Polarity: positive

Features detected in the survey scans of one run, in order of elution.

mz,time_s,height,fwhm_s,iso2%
371.276,968,1.1e1,4,-
605.586,969,5.4e1,3,-
526.539,969,5.4e1,5,-
623.633,969,5.4e1,3,-
539.542,969,4.4e1,9,-
542.568,969,3.6e1,2,-
670.618,969,3.6e1,4,-
556.588,969,2.8e1,4,-
511.506,969,2.0e1,4,-
112.090,969,1.2e1,4,-
649.650,969,4.6e1,6,-
508.499,969,3.6e1,6,-
142.996,969,1.7e1,10,-
553.554,970,5.2e1,13,-
548.518,970,4.9e1,9,-
675.672,970,3.0e1,3,-
357.265,970,2.7e1,7,-
429.312,970,1.6e1,3,-
182.964,970,2.9e1,8,-
380.341,970,2.2e1,4,-
145.962,970,2.2e1,6,-
585.512,970,1.9e1,4,-
493.455,970,1.6e1,6,-
646.633,971,6.2e1,4,-
607.607,971,6.2e1,5,-
536.524,971,5.9e1,15,-
182.192,971,4.3e1,5,-
482.465,971,2.8e1,5,-
655.584,971,2.6e1,5,-
245.882,971,1.3e1,5,-
539.421,971,7.6e0,5,-
644.616,971,5.8e1,20,-
146.984,971,4.9e1,42,-
674.663,971,4.6e1,7,-
587.539,971,4.0e1,5,-
659.626,971,3.5e1,6,-
712.682,971,2.6e1,6,-
689.664,971,2.6e1,4,-
339.348,971,2.5e1,12,-
667.599,971,1.8e1,5,-
715.214,971,1.7e1,5,-
478.435,971,1.4e1,4,-
650.655,972,5.9e1,5,-
602.574,972,5.6e1,15,-
406.341,972,4.8e1,6,-
637.654,972,3.1e1,5,-
718.719,972,2.6e1,7,-
927.280,972,1.8e1,4,-
548.532,972,5.2e1,4,-
595.606,972,5.2e1,3,-
700.657,972,4.1e1,5,-
498.509,972,3.4e1,8,-
657.611,972,2.6e1,4,-
250.180,972,1.9e1,5,-
627.663,972,1.2e1,3,-
101.013,972,9.1e0,5,-
100.510,973,5.4e1,12,-
522.508,973,4.5e1,5,-
537.527,973,4.3e1,5,-
572.508,973,3.9e1,4,-
480.448,973,2.5e1,8,-
310.318,973,2.3e1,3,-
597.495,973,1.3e1,3,-
763.533,973,1.3e1,4,-
650.669,973,6.3e1,4,-
579.578,973,5.5e1,8,-
508.480,973,3.2e1,6,-
523.508,973,2.9e1,7,-
705.707,973,2.4e1,6,-
736.722,973,1.8e1,6,-
554.565,974,6.0e1,3,-
702.690,974,3.7e1,7,-
575.539,974,3.3e1,3,-
691.686,974,3.1e1,4,-
715.661,974,2.1e1,4,-
484.503,974,2.0e1,3,-
170.099,974,1.5e1,16,-
516.448,974,1.1e1,5,-
633.614,974,4.5e1,4,-
672.639,974,4.2e1,8,-
658.643,974,4.1e1,5,-
510.509,974,3.7e1,5,-
689.689,974,2.5e1,5,-
443.341,974,1.8e1,4,-
596.605,975,5.8e1,4,-
577.552,975,4.9e1,12,-
586.532,975,4.8e1,4,-
619.601,975,4.7e1,16,-
143.963,975,4.1e1,4,-
670.622,975,3.7e1,4,-
558.517,975,3.2e1,4,-
629.571,975,3.2e1,10,-
357.266,975,2.6e1,9,-
533.484,975,2.2e1,7,-
518.474,975,2.1e1,4,-
693.709,975,1.9e1,3,-
658.626,975,5.0e1,6,-
524.534,975,4.6e1,4,-
690.696,975,4.4e1,4,-
601.546,975,3.9e1,7,-
